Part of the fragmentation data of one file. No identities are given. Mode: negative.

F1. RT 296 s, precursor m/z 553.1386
61.988=6.50%,96.960=100.00%,202.079=7.41%

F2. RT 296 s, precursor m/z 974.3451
202.079=58.20%,518.166=100.00%

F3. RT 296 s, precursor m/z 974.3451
202.079=62.21%,518.166=100.00%

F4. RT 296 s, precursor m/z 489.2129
489.213=100.00%

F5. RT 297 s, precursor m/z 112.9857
41.999=43.42%,44.998=100.00%,85.030=24.70%,112.986=21.35%

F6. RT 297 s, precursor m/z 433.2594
433.259=100.00%

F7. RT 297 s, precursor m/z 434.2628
150.069=7.06%,151.072=4.39%,194.059=27.69%,195.062=18.16%,202.079=7.45%,390.273=5.04%,434.263=100.00%

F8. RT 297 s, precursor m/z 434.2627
150.069=6.69%,151.072=3.95%,194.059=28.30%,195.062=17.55%,202.079=8.02%,390.274=5.32%,434.263=100.00%

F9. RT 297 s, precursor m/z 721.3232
721.323=100.00%

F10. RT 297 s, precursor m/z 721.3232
99.045=4.17%,202.079=3.37%,203.144=2.34%,221.097=7.03%,221.155=20.35%,265.145=100.00%,266.148=3.31%,455.170=2.08%

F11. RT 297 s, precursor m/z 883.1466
406.962=16.59%,426.968=100.00%

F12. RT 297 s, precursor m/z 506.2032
506.204=100.00%

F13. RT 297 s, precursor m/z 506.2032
61.988=100.00%,202.079=7.34%,506.203=14.79%

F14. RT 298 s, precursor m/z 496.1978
496.198=100.00%

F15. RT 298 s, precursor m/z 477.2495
477.250=100.00%

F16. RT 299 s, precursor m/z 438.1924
438.192=100.00%

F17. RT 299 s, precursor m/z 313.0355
313.035=100.00%

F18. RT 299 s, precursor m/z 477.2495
431.244=100.00%,477.250=81.45%

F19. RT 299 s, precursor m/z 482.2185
482.218=100.00%

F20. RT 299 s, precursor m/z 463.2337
463.234=100.00%

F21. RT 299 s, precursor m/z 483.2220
482.218=100.00%,483.222=30.37%

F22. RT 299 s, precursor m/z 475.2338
475.234=100.00%

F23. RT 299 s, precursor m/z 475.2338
359.222=42.02%,429.228=100.00%

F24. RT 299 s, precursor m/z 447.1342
447.135=100.00%,447.264=3.00%

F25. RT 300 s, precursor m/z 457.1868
457.187=100.00%

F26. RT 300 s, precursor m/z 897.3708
897.371=100.00%

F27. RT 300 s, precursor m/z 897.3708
113.025=12.62%,395.186=40.89%,423.181=14.11%,441.192=100.00%,897.368=11.37%

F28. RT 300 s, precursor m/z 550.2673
550.267=100.00%

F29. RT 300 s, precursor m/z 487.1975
487.198=100.00%

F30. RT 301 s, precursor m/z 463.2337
51.471=4.84%,463.234=100.00%

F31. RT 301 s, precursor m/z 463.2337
61.988=12.27%,463.232=100.00%

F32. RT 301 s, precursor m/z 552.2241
176.036=13.73%,202.079=12.96%,217.075=22.34%,262.073=28.08%,352.120=14.88%,439.166=37.48%,483.154=28.42%,552.224=100.00%

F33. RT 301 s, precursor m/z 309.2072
309.207=100.00%

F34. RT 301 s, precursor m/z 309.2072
173.082=23.10%,309.208=100.00%

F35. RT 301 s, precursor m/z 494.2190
463.234=100.00%,464.237=27.88%,465.240=5.94%,494.219=20.37%

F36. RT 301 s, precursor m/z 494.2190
300.051=92.29%,356.077=29.08%,425.148=100.00%,494.218=79.88%

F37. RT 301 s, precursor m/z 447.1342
202.079=4.00%,447.135=100.00%

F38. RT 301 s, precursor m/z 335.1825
61.988=100.00%,202.079=6.90%

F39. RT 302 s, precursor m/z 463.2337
51.471=4.84%,463.234=100.00%

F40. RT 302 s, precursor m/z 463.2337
463.233=100.00%

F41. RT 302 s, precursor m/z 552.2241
176.035=11.84%,202.079=8.48%,217.074=20.76%,261.064=11.19%,262.072=22.77%,352.119=13.20%,439.163=32.59%,483.152=25.17%,552.217=100.00%

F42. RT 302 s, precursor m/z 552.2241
61.989=32.86%,439.164=34.03%,552.221=100.00%

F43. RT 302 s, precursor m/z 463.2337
87.009=13.28%,463.233=100.00%

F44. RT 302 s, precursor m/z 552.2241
494.219=18.59%,495.222=6.35%,552.224=100.00%

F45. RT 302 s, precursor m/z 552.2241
61.989=28.42%,262.074=24.95%,439.167=35.23%,483.154=26.83%,552.225=100.00%

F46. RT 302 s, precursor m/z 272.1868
272.187=100.00%

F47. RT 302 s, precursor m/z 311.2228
293.212=76.90%,311.223=100.00%

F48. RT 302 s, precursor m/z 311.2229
293.212=46.22%,311.223=100.00%

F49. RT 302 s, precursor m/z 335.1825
61.988=100.00%,202.079=11.24%

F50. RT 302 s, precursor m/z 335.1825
61.988=100.00%,202.079=9.14%

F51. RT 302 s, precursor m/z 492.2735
492.273=100.00%
